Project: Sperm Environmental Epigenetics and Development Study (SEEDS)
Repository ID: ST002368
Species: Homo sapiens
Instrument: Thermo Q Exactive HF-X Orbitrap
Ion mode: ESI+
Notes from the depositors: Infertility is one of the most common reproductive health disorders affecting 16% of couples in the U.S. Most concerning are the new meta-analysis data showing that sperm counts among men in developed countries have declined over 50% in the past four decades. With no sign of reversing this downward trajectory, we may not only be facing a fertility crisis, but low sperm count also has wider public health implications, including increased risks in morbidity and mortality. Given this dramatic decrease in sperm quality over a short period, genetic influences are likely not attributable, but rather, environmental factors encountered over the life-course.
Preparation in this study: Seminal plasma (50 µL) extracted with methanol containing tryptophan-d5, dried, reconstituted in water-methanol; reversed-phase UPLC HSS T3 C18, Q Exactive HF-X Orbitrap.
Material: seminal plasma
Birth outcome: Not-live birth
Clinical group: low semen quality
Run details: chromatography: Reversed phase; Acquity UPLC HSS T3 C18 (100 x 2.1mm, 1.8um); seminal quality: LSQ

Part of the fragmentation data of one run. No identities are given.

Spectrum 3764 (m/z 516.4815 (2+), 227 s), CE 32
84.0443 = 20
84.0812 = 15
86.0964 = 9
101.0710 = 12
110.0715 = 100
115.0873 = 9
129.1028 = 17
130.0512 = 8
136.0752 = 14
187.1450 = 8
237.1285 = 8
494.2227 = 13
494.7316 = 9
507.2125 = 9

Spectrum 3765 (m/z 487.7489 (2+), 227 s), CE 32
72.0809 = 67
84.0446 = 28
84.0807 = 21
88.0394 = 54
101.0710 = 26
129.1024 = 43
130.0502 = 71
144.0767 = 31
147.0766 = 100
172.0719 = 80
226.1181 = 25
234.1083 = 55
271.1406 = 54
704.3589 = 38

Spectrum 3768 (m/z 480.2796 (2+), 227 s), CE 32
70.0654 = 9
84.0443 = 11
84.0809 = 30
110.0715 = 42
129.1024 = 100
147.0763 = 10
186.1241 = 19
240.1347 = 28
371.2292 = 10
471.2775 = 15
480.2796 = 31
490.2633 = 15
589.3320 = 10
702.4150 = 8

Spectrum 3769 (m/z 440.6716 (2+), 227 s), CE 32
84.0449 = 9
101.0713 = 8
110.0714 = 12
120.0810 = 27
276.1454 = 10
325.6256 = 6
352.1398 = 13
375.1460 = 11
397.1544 = 9
409.6579 = 12
418.6581 = 27
419.1704 = 14
431.6646 = 11
440.6708 = 100

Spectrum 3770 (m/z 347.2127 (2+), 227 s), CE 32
84.0809 = 51
110.0715 = 14
156.0765 = 11
264.1837 = 10
273.1895 = 10
287.1863 = 39
287.6907 = 11
295.7003 = 11
318.7020 = 56
319.2022 = 16
338.2077 = 13
347.2133 = 100
352.2480 = 21
481.3311 = 12

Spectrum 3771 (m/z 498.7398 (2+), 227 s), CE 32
72.0809 = 12
84.0443 = 9
101.0711 = 6
110.0718 = 7
129.1023 = 6
130.0500 = 11
147.0766 = 12
172.0716 = 9
271.1402 = 5
355.1593 = 7
490.2289 = 10
498.7399 = 100
664.2988 = 5
726.3474 = 5

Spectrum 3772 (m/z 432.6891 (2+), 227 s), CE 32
70.0652 = 34
74.0601 = 23
84.0447 = 16
84.0809 = 19
86.0964 = 14
106.0502 = 11
110.0717 = 25
129.1025 = 34
187.1443 = 34
201.1223 = 12
203.1028 = 27
231.0992 = 13
432.6909 = 100
634.2842 = 22

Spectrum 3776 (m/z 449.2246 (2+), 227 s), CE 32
72.0810 = 100
84.0441 = 15
84.0810 = 12
110.0714 = 50
120.0808 = 9
136.0762 = 14
156.0769 = 26
159.0762 = 15
182.0819 = 12
360.6483 = 9
427.1666 = 19
427.6697 = 9
449.2291 = 67
737.7358 = 8

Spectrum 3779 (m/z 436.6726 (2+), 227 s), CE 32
70.0655 = 45
72.0813 = 13
84.0445 = 53
84.0810 = 35
101.0712 = 26
110.0716 = 100
129.1019 = 27
130.0504 = 13
136.0760 = 33
157.0960 = 12
181.0609 = 12
227.0656 = 19
251.1493 = 22
355.1193 = 14

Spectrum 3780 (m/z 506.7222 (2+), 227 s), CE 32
84.0446 = 12
84.0810 = 17
86.0965 = 12
101.0714 = 11
110.0717 = 26
129.1027 = 16
187.1446 = 38
188.1485 = 6
227.5905 = 7
283.1248 = 8
340.6373 = 6
442.6945 = 8
498.2088 = 18
506.7227 = 100

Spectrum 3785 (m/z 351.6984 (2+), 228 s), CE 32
70.0652 = 9
84.0444 = 24
86.0963 = 12
102.0550 = 11
110.0717 = 11
120.0801 = 11
147.0769 = 17
204.0983 = 9
286.1518 = 11
287.1798 = 11
295.1562 = 42
342.6942 = 11
343.1887 = 10
351.6981 = 100

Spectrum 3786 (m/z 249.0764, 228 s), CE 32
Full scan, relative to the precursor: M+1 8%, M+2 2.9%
203.0894 = 1
231.0651 = 5
249.0764 = 100

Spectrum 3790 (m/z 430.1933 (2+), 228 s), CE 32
72.0807 = 20
84.0448 = 31
84.0808 = 40
101.0711 = 18
129.1023 = 100
134.0448 = 16
154.0498 = 33
239.1494 = 18
240.1345 = 30
262.1396 = 31
327.1270 = 14
363.1649 = 16
373.1708 = 25
546.2926 = 13

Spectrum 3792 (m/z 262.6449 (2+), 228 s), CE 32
60.0446 = 100
70.0652 = 44
86.0965 = 23
110.0713 = 78
166.0613 = 24
173.1286 = 67
187.1078 = 84
223.1548 = 14
234.1232 = 23
235.1188 = 18
251.1502 = 68
288.1455 = 14
306.1569 = 16
324.1666 = 22

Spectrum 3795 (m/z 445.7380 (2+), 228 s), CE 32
70.0651 = 7
84.0444 = 8
84.0804 = 8
86.0961 = 5
102.0548 = 5
110.0716 = 12
116.0711 = 8
129.1025 = 6
136.0756 = 7
222.6564 = 6
326.1240 = 8
389.1960 = 26
389.6967 = 6
445.7380 = 100

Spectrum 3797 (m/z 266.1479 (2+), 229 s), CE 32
70.0650 = 35
84.0445 = 100
86.0965 = 88
112.0882 = 32
120.0806 = 24
200.6002 = 44
203.0872 = 28
248.0725 = 56
257.1428 = 74
257.6386 = 35
288.2029 = 28
290.1482 = 21
383.1668 = 82
403.2272 = 24

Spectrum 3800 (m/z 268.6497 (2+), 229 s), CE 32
72.0809 = 30
84.0444 = 17
84.0809 = 25
86.0966 = 18
129.1024 = 26
130.0863 = 10
132.1020 = 11
135.0680 = 22
162.0914 = 28
165.0546 = 19
208.0969 = 27
222.1126 = 100
223.1158 = 13
315.1641 = 10

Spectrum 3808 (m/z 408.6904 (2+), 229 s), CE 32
70.0656 = 20
72.0810 = 24
84.0446 = 40
84.0809 = 56
101.0707 = 21
102.0553 = 21
110.0736 = 25
128.0716 = 18
129.1023 = 100
240.1350 = 29
262.1404 = 20
325.1419 = 17
363.1620 = 25
373.1714 = 19

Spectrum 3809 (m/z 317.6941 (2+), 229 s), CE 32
84.0808 = 38
110.0713 = 12
130.0866 = 10
156.0770 = 9
255.1783 = 9
263.1761 = 10
264.1833 = 10
272.1804 = 12
277.1738 = 6
286.1782 = 33
286.6794 = 10
295.1841 = 15
317.6938 = 100
350.2329 = 16

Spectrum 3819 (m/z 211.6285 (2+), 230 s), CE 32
70.0649 = 27
84.0807 = 79
86.0968 = 100
103.0392 = 28
128.0715 = 23
128.6046 = 45
130.0863 = 38
132.1025 = 40
166.0886 = 30
173.5844 = 39
183.1517 = 23
195.0783 = 55
196.9214 = 29
229.0036 = 43

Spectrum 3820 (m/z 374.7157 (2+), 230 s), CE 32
70.0653 = 14
84.0809 = 11
86.0966 = 12
87.0555 = 15
88.0394 = 11
110.0715 = 100
156.0770 = 76
166.0612 = 7
173.1285 = 8
286.1793 = 9
350.2343 = 7
357.6900 = 14
374.7130 = 8
593.3542 = 23

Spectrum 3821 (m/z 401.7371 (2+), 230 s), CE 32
84.0445 = 12
84.0809 = 50
86.0964 = 14
110.0715 = 34
129.1024 = 100
130.0865 = 12
204.1345 = 33
240.1344 = 24
315.1653 = 17
333.1802 = 15
392.7324 = 74
393.2322 = 20
401.7386 = 24
545.3306 = 15

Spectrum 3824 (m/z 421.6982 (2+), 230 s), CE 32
74.0600 = 39
84.0809 = 99
110.0718 = 63
120.0812 = 35
128.0705 = 43
129.1024 = 53
130.0862 = 77
147.1130 = 86
171.1132 = 41
203.1028 = 51
213.1253 = 33
225.1237 = 50
258.1351 = 36
291.1548 = 100

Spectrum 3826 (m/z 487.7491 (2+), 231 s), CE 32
72.0809 = 16
84.0445 = 26
88.0394 = 8
110.0714 = 100
111.0751 = 11
136.0753 = 26
164.1189 = 8
165.0543 = 8
182.0811 = 11
209.1398 = 22
237.1343 = 11
253.0915 = 7
482.7182 = 15
482.9639 = 7

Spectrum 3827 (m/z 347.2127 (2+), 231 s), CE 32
84.0809 = 44
86.0964 = 9
110.0717 = 27
130.0868 = 8
156.0778 = 8
256.1844 = 11
264.1827 = 11
265.1921 = 11
273.1906 = 14
287.1870 = 39
295.6991 = 15
338.2106 = 12
347.2123 = 100
352.2460 = 11

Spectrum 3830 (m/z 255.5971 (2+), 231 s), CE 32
72.0809 = 42
84.0445 = 23
84.0809 = 29
110.0716 = 30
118.0860 = 18
129.1022 = 100
174.0449 = 15
192.0550 = 49
240.1355 = 24
247.0849 = 28
254.0363 = 23
255.5977 = 40
257.1606 = 60
272.0439 = 76

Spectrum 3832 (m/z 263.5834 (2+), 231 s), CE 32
72.0809 = 100
84.0443 = 30
84.0809 = 25
118.0863 = 22
120.0809 = 60
132.0813 = 55
144.0809 = 29
169.0501 = 26
231.0657 = 57
232.0704 = 28
246.1251 = 22
284.0694 = 21
312.0665 = 27
337.0953 = 28

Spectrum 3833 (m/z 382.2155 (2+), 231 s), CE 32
84.0443 = 27
84.0807 = 67
102.0553 = 19
110.0713 = 56
130.0497 = 26
147.0762 = 10
148.0596 = 28
156.0764 = 49
286.1768 = 23
294.6921 = 10
350.2296 = 27
382.2172 = 100
505.2976 = 10
608.3505 = 15

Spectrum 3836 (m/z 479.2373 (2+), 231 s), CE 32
72.0809 = 12
74.0597 = 8
84.0443 = 18
84.0807 = 9
101.0706 = 9
110.0714 = 100
129.1029 = 10
136.0748 = 15
209.1401 = 13
237.1248 = 30
413.4411 = 14
413.6971 = 9
550.9265 = 18
551.2493 = 10

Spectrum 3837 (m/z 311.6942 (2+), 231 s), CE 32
84.0445 = 17
123.0439 = 13
130.0498 = 15
136.0757 = 69
147.0448 = 10
165.0547 = 81
182.0812 = 100
202.0866 = 11
248.0901 = 9
265.0429 = 16
265.1273 = 15
293.1203 = 23
294.0963 = 12
311.6975 = 11

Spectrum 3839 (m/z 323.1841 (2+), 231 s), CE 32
72.0808 = 32
84.0808 = 8
95.0604 = 6
110.0715 = 6
129.1023 = 100
157.0972 = 14
239.1502 = 12
240.1336 = 11
269.1816 = 9
278.1863 = 17
278.6880 = 6
301.1889 = 20
471.2575 = 6
472.2420 = 7

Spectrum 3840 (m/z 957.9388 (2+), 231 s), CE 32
209.1397 = 6
237.1306 = 5
402.1765 = 14
747.4160 = 5
825.8800 = 3
826.3831 = 3
948.9225 = 4
949.4215 = 6
949.9227 = 4
957.9271 = 100
999.5015 = 8
1000.5076 = 3
1299.6124 = 4
1414.5922 = 5

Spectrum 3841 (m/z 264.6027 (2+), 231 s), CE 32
72.0811 = 61
120.0810 = 92
129.1024 = 38
132.0808 = 100
144.0817 = 60
156.0785 = 35
158.1187 = 48
158.9788 = 35
176.9890 = 63
195.0002 = 60
200.1284 = 38
246.1346 = 61
247.0316 = 65
283.0439 = 34

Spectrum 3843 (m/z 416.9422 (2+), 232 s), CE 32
60.0448 = 18
70.0653 = 100
72.0809 = 84
84.0444 = 36
84.0809 = 46
104.0527 = 18
105.0656 = 15
110.0715 = 69
129.1024 = 50
130.0500 = 16
143.1180 = 24
147.0765 = 27
171.1113 = 14
416.9403 = 25

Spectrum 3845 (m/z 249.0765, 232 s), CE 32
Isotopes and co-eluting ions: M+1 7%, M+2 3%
62.2655 = 1
62.2717 = 1
231.0656 = 4
249.0765 = 100

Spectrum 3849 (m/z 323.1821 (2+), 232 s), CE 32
72.0809 = 30
84.0808 = 7
129.1024 = 100
130.1059 = 5
157.0972 = 14
222.1230 = 4
239.1503 = 12
240.1344 = 11
278.1860 = 5
301.1887 = 5
355.1620 = 6
471.2540 = 7
472.2436 = 8
489.2658 = 6

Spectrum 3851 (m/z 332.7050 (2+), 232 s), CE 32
72.0808 = 7
110.0714 = 25
114.1028 = 19
156.0770 = 17
249.1780 = 7
258.1844 = 7
279.1976 = 4
287.7077 = 23
288.2084 = 9
310.7103 = 100
311.2128 = 31
352.2517 = 5
406.2952 = 7
465.3454 = 7

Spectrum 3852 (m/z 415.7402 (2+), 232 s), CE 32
72.0809 = 100
84.0811 = 18
86.0965 = 16
110.0715 = 14
129.1024 = 29
130.0503 = 24
136.0615 = 44
137.0644 = 23
143.1182 = 35
147.0767 = 36
171.1129 = 28
268.1051 = 15
269.1068 = 30
660.3683 = 17

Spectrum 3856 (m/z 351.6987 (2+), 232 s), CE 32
70.0652 = 10
84.0444 = 20
86.0964 = 10
102.0552 = 10
110.0717 = 15
129.1027 = 7
222.6556 = 9
286.1508 = 10
287.1780 = 8
295.1561 = 37
295.6591 = 6
342.6985 = 6
343.1900 = 8
351.6982 = 100

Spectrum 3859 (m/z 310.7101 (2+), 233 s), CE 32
84.0446 = 20
120.0810 = 58
130.0495 = 28
132.0809 = 37
136.0758 = 96
147.0762 = 44
165.0550 = 64
166.0863 = 44
178.0866 = 21
182.0812 = 85
244.0966 = 27
264.1231 = 79
292.1177 = 100
310.7098 = 31

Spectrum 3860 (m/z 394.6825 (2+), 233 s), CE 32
60.0446 = 12
70.0655 = 22
84.0445 = 51
84.0807 = 38
86.0966 = 30
102.0547 = 16
110.0716 = 100
129.1023 = 43
136.0752 = 16
187.1446 = 15
195.0871 = 14
291.1326 = 12
385.6787 = 25
394.6814 = 15

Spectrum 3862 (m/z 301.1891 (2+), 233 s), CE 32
70.0652 = 17
95.0601 = 17
110.0714 = 39
120.0808 = 21
129.1015 = 10
260.1760 = 13
269.1813 = 42
269.6800 = 16
270.1906 = 12
278.1859 = 71
278.6877 = 24
283.0495 = 15
292.1838 = 18
301.1924 = 100

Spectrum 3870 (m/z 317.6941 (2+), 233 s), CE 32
84.0807 = 58
86.0967 = 38
110.0715 = 59
156.0772 = 28
255.1795 = 31
264.1831 = 54
272.1835 = 19
286.1787 = 35
286.6865 = 19
295.1874 = 16
295.6989 = 54
296.2034 = 22
317.6939 = 100
350.2287 = 33

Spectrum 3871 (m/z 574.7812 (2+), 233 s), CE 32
84.0446 = 47
84.0808 = 26
88.0396 = 29
101.0710 = 51
106.0500 = 36
129.1025 = 43
144.0768 = 37
172.0717 = 100
175.0715 = 31
193.0815 = 71
216.0981 = 30
226.1190 = 23
254.1147 = 26
271.1403 = 89

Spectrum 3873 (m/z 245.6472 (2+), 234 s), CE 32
56.0498 = 30
74.0601 = 70
84.0444 = 50
84.0808 = 30
86.0965 = 21
129.1023 = 100
222.1237 = 10
236.6418 = 7
240.1342 = 46
245.6474 = 6
258.1447 = 9
260.1970 = 12
371.2286 = 19
389.2396 = 13

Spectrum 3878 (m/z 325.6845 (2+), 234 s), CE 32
60.0447 = 20
70.0652 = 100
86.0963 = 7
102.0549 = 7
110.0714 = 57
147.0770 = 7
187.1077 = 32
325.6827 = 21
367.2046 = 10
389.1956 = 8
395.2030 = 12
402.2240 = 17
445.7376 = 20
464.2620 = 6

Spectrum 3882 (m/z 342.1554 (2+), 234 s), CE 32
70.0653 = 17
72.0809 = 91
84.0445 = 20
84.0811 = 30
86.0970 = 26
110.0714 = 47
120.0817 = 24
129.1034 = 25
201.1243 = 20
226.1042 = 21
234.6170 = 23
286.1436 = 16
342.1592 = 100
584.2298 = 17

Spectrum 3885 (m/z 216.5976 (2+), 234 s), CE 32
60.0449 = 20
84.0444 = 43
91.0547 = 18
110.0718 = 19
116.0701 = 17
119.0736 = 17
156.0778 = 59
160.9183 = 20
170.0947 = 15
174.9339 = 27
186.0927 = 25
186.9681 = 57
202.9641 = 100
203.0164 = 31

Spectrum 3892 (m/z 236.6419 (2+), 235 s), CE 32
56.0498 = 49
58.0655 = 6
74.0602 = 6
84.0445 = 76
84.0809 = 33
86.0965 = 22
129.1025 = 100
185.0917 = 7
206.1152 = 6
222.1237 = 10
240.1345 = 40
258.1451 = 9
260.1967 = 10
371.2278 = 15

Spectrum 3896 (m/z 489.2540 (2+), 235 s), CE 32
70.0653 = 5
74.0600 = 6
84.0808 = 14
102.0553 = 6
110.0715 = 6
129.1023 = 58
147.0766 = 5
203.1028 = 9
231.0970 = 7
240.1360 = 7
260.1969 = 28
432.7119 = 24
433.2129 = 8
489.2552 = 100

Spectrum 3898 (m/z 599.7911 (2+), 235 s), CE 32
110.0714 = 96
120.0810 = 16
129.1023 = 10
195.0875 = 12
235.1194 = 10
319.1390 = 14
387.1926 = 19
396.1979 = 10
477.7307 = 89
478.2316 = 33
590.7852 = 10
591.2857 = 10
599.7915 = 100
817.3969 = 10

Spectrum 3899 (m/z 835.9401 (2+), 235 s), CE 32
201.1234 = 5
709.8997 = 6
710.3912 = 3
758.4101 = 5
758.8982 = 6
759.3923 = 3
767.4133 = 29
767.9048 = 18
768.3925 = 4
778.4273 = 4
778.9211 = 3
827.4304 = 4
827.9291 = 3
835.9436 = 100

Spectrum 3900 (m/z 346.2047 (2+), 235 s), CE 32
84.0809 = 49
110.0712 = 15
156.0769 = 14
263.1755 = 11
285.6003 = 8
286.1785 = 37
286.6805 = 8
314.6881 = 12
317.6943 = 38
318.1980 = 12
337.2010 = 9
346.2051 = 100
350.2328 = 18
479.3139 = 10

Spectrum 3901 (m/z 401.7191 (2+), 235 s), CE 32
70.0653 = 30
84.0810 = 11
110.0714 = 78
111.0751 = 14
120.0809 = 100
121.0843 = 29
129.1021 = 13
136.0751 = 18
166.0609 = 9
235.1195 = 11
319.4912 = 17
351.8429 = 9
478.7318 = 11
527.2561 = 11

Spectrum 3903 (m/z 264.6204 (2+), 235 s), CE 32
84.0810 = 11
86.0965 = 19
120.0814 = 4
158.1177 = 4
200.1283 = 4
214.0986 = 8
226.0029 = 11
233.6019 = 10
234.0947 = 12
242.6076 = 100
243.1091 = 19
246.1355 = 5
251.6118 = 7
260.1967 = 7

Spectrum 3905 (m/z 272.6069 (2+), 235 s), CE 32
84.0809 = 53
86.0964 = 93
132.1019 = 25
159.0281 = 22
218.5853 = 25
241.5873 = 37
250.5935 = 100
251.0962 = 19
266.0575 = 16
284.0697 = 18
294.0530 = 31
312.0641 = 51
351.0743 = 27
369.0859 = 17

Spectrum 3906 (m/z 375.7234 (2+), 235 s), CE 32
84.0808 = 30
87.0555 = 23
88.0394 = 21
110.0715 = 57
129.1023 = 16
156.0770 = 100
287.1859 = 16
335.6933 = 11
352.2533 = 9
358.6966 = 33
359.1977 = 10
375.7231 = 20
481.3292 = 9
595.3698 = 33

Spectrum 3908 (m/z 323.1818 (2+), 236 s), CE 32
55.0546 = 5
72.0810 = 60
84.0811 = 16
110.0715 = 10
129.1024 = 100
130.1060 = 6
157.0974 = 14
239.1504 = 10
240.1334 = 14
355.1631 = 5
372.1937 = 5
471.2529 = 6
472.2417 = 9
489.2687 = 6

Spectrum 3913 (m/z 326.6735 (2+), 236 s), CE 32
56.0498 = 21
60.0448 = 20
74.0602 = 100
84.0445 = 66
84.0810 = 24
86.0964 = 28
102.0552 = 16
203.1022 = 44
210.1125 = 46
231.0981 = 18
255.1329 = 23
308.6638 = 29
317.6683 = 77
318.1720 = 21

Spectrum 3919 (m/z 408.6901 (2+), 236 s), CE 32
70.0651 = 39
72.0807 = 19
84.0445 = 28
84.0808 = 64
86.0970 = 30
88.0395 = 31
110.0720 = 100
116.0701 = 20
129.1026 = 97
201.1242 = 30
243.0970 = 20
328.1138 = 18
408.6934 = 30
468.5834 = 18

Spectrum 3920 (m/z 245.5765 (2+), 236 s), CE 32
56.0497 = 27
74.0602 = 68
84.0447 = 42
84.0813 = 26
86.0965 = 14
129.1024 = 100
203.1036 = 7
222.1257 = 6
236.6432 = 6
240.1347 = 43
258.1459 = 10
260.1971 = 16
371.2244 = 19
389.2401 = 14

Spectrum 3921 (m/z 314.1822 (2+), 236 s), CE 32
70.0649 = 22
84.0445 = 13
84.0807 = 16
86.0960 = 21
110.0713 = 30
242.6095 = 20
248.6342 = 51
249.1374 = 14
257.6418 = 10
282.0523 = 13
300.0620 = 70
301.0581 = 11
305.1776 = 100
305.6815 = 30

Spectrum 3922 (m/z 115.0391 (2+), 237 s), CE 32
55.0183 = 41
59.0494 = 32
69.0338 = 25
69.0701 = 53
70.0655 = 100
72.0445 = 20
73.0646 = 20
84.0447 = 19
87.0080 = 36
87.0442 = 92
87.0558 = 31
97.0284 = 19
97.0654 = 24
115.0387 = 70

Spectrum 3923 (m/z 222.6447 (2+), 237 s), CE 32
120.0809 = 84
207.0325 = 33
209.0117 = 9
225.0432 = 100
227.0212 = 7

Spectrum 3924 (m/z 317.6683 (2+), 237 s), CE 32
56.0499 = 32
74.0601 = 100
84.0445 = 67
84.0810 = 37
85.0288 = 16
86.0966 = 35
140.0709 = 16
203.1030 = 39
210.1125 = 55
231.0982 = 15
255.1321 = 23
308.6634 = 21
317.6715 = 50
366.1670 = 15

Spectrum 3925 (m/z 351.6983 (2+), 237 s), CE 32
70.0653 = 35
84.0444 = 25
86.0965 = 13
102.0551 = 11
110.0716 = 37
136.0756 = 9
222.6557 = 10
286.1491 = 11
286.6481 = 9
295.1568 = 42
313.1723 = 9
342.6932 = 12
343.1881 = 12
351.6987 = 100

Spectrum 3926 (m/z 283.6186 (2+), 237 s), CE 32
110.0720 = 29
193.0719 = 100
213.5854 = 23
222.5901 = 22
244.6052 = 17
245.5912 = 24
247.0874 = 17
260.8088 = 17
265.0988 = 20
266.1179 = 17
268.9850 = 29
286.0138 = 29
301.0609 = 76
302.0658 = 18

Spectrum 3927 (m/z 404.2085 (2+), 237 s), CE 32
70.0654 = 7
72.0811 = 31
84.0446 = 10
84.0810 = 37
86.0967 = 12
101.0709 = 8
110.0717 = 32
129.1026 = 100
130.1049 = 7
156.0776 = 11
157.0974 = 24
210.1143 = 13
211.1090 = 8
213.0978 = 9

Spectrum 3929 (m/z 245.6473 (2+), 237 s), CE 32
56.0499 = 31
74.0601 = 62
84.0443 = 48
84.0810 = 29
86.0963 = 18
102.0553 = 8
129.1023 = 100
155.0826 = 7
222.1235 = 12
240.1329 = 51
245.6446 = 9
260.1943 = 12
371.2293 = 24
389.2323 = 14

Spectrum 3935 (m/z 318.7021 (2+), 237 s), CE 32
84.0809 = 38
110.0714 = 14
130.0865 = 9
156.0771 = 8
264.1835 = 8
265.1911 = 9
273.1887 = 9
287.1863 = 27
287.6881 = 8
295.6993 = 8
296.1931 = 13
309.6972 = 7
318.7021 = 100
352.2482 = 13

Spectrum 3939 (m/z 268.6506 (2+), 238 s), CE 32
70.0654 = 15
86.0965 = 96
110.0716 = 53
122.0966 = 29
132.1020 = 25
156.0268 = 33
181.1451 = 21
186.0913 = 17
189.1059 = 60
203.1032 = 22
225.1352 = 17
232.0963 = 25
268.6512 = 100
405.2004 = 28

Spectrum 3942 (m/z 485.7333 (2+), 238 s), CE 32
70.0653 = 12
72.0809 = 21
84.0445 = 16
84.0808 = 15
110.0715 = 100
129.1017 = 10
136.0758 = 22
201.1230 = 10
369.6814 = 12
378.6856 = 21
419.2139 = 11
433.2137 = 9
476.7267 = 12
485.7325 = 57

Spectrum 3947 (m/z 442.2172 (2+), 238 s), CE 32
72.0809 = 18
84.0446 = 29
84.0808 = 35
86.0964 = 30
110.0716 = 100
129.1023 = 54
130.0498 = 33
147.0765 = 28
187.1082 = 24
369.6794 = 26
383.6768 = 23
404.8826 = 28
437.2210 = 46
442.2167 = 23

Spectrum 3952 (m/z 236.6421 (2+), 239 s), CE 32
56.0497 = 48
73.0468 = 18
84.0445 = 83
84.0809 = 32
86.0964 = 20
129.1024 = 100
188.9705 = 12
204.9629 = 12
207.0708 = 46
222.1238 = 11
222.9796 = 23
223.0635 = 99
240.1337 = 39
371.2281 = 12

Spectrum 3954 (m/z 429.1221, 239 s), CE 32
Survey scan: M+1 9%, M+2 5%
217.0512 = 1
235.0611 = 1
393.1006 = 2
411.1116 = 5
429.1220 = 100

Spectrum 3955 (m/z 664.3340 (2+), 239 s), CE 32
110.0715 = 13
129.1024 = 17
130.0501 = 5
147.0766 = 8
187.1091 = 5
260.1613 = 4
524.7818 = 4
534.7565 = 8
582.2968 = 8
591.2984 = 10
591.8039 = 5
606.8201 = 5
655.8191 = 4
664.3339 = 100

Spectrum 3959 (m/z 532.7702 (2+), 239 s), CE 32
86.0966 = 7
101.0709 = 9
110.0715 = 12
129.1019 = 8
147.0760 = 8
187.1441 = 48
215.1389 = 7
461.5485 = 29
461.8807 = 20
476.2286 = 21
476.7286 = 9
532.7704 = 100
691.8167 = 22
692.3161 = 11

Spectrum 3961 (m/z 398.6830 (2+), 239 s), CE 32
84.0445 = 76
84.0806 = 27
86.0966 = 26
101.0712 = 23
110.0714 = 48
129.1025 = 19
130.0500 = 70
136.0878 = 19
147.0768 = 80
164.0820 = 68
194.0498 = 20
201.1244 = 34
241.0811 = 23
266.1068 = 100

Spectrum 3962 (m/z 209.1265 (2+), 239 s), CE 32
69.0700 = 35
70.0652 = 27
84.0445 = 63
86.0965 = 32
112.0868 = 15
130.0500 = 25
133.5844 = 17
154.6079 = 100
177.6105 = 72
181.0974 = 19
200.6133 = 17
240.1457 = 55
266.1611 = 58
288.2029 = 39

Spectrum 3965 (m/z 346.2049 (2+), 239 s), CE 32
84.0448 = 17
84.0808 = 84
88.0397 = 14
110.0717 = 50
120.0811 = 24
129.1029 = 20
156.0778 = 20
255.1783 = 17
264.1826 = 26
272.1821 = 22
286.1782 = 100
286.6834 = 22
294.6888 = 18
350.2308 = 20

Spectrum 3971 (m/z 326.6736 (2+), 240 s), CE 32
56.0498 = 26
74.0601 = 99
84.0445 = 59
84.0807 = 20
86.0965 = 26
132.1023 = 16
203.1026 = 48
210.1125 = 22
231.0966 = 19
241.1560 = 24
308.6626 = 39
317.6685 = 100
318.1687 = 30
338.2107 = 20

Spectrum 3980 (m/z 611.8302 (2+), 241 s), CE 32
129.1024 = 82
130.0502 = 11
147.0766 = 16
186.1239 = 12
203.1028 = 12
210.1128 = 15
234.1086 = 17
255.1353 = 13
563.8090 = 16
584.8156 = 14
593.8163 = 17
602.8265 = 100
603.3237 = 54
611.8301 = 16

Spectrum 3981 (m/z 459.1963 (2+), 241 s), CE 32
72.0810 = 69
84.0446 = 52
84.0809 = 55
101.0714 = 29
102.0550 = 31
110.0717 = 67
129.1027 = 100
185.0928 = 56
213.0856 = 29
229.0807 = 52
240.1352 = 25
257.0767 = 22
262.1385 = 28
661.3097 = 28

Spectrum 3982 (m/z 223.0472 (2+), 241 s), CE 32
120.0809 = 11
207.0325 = 14
209.0112 = 4
225.0430 = 100
227.0219 = 9

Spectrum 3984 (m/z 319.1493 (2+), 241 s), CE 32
84.0810 = 33
86.0964 = 49
110.0714 = 100
156.0768 = 41
205.0809 = 15
206.0842 = 16
253.1716 = 15
256.1864 = 19
265.1911 = 31
287.1839 = 16
296.1902 = 13
296.7049 = 34
297.2083 = 13
352.2462 = 12

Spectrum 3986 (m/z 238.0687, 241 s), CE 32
73.0461 = 2
107.0499 = 2
119.0715 = 3
120.0798 = 4
129.1012 = 2
131.0479 = 2
146.0968 = 41
164.1048 = 3
192.1021 = 100
192.1392 = 3
202.0684 = 3
208.0674 = 3
220.0793 = 4
224.0649 = 18

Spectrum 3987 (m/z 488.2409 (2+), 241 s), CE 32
72.0809 = 90
84.0445 = 44
84.0809 = 41
86.0963 = 22
102.0552 = 19
106.0501 = 54
110.0715 = 100
129.1023 = 78
156.0775 = 30
201.1236 = 45
213.0979 = 31
226.0762 = 22
337.1513 = 44
753.3497 = 23

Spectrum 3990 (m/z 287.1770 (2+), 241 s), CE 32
56.0499 = 16
70.0650 = 23
72.0809 = 68
74.0600 = 46
84.0446 = 53
84.0808 = 38
86.0965 = 65
129.1028 = 53
175.1183 = 16
203.1036 = 17
230.6349 = 59
263.6754 = 17
272.6825 = 38
287.1801 = 100

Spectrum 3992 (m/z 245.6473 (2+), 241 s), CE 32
56.0499 = 22
74.0601 = 57
84.0445 = 42
84.0809 = 28
86.0963 = 18
129.1024 = 100
186.1233 = 14
222.1236 = 8
234.1093 = 10
240.1342 = 40
260.1967 = 12
371.2276 = 16
389.2386 = 10
419.2245 = 13

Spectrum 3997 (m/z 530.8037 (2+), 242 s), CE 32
84.0809 = 31
129.1024 = 100
147.0766 = 10
186.1241 = 18
203.1029 = 12
234.1082 = 10
257.1606 = 7
415.7583 = 12
419.2245 = 8
472.2772 = 11
490.2620 = 15
530.8044 = 73
589.3315 = 13
702.4173 = 8

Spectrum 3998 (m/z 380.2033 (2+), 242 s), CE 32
72.0808 = 100
84.0809 = 23
87.0554 = 45
88.0394 = 75
129.1023 = 85
144.0768 = 23
172.0719 = 48
209.0926 = 32
226.1190 = 33
239.1505 = 31
240.1340 = 32
271.1401 = 22
472.2419 = 30
489.2682 = 26
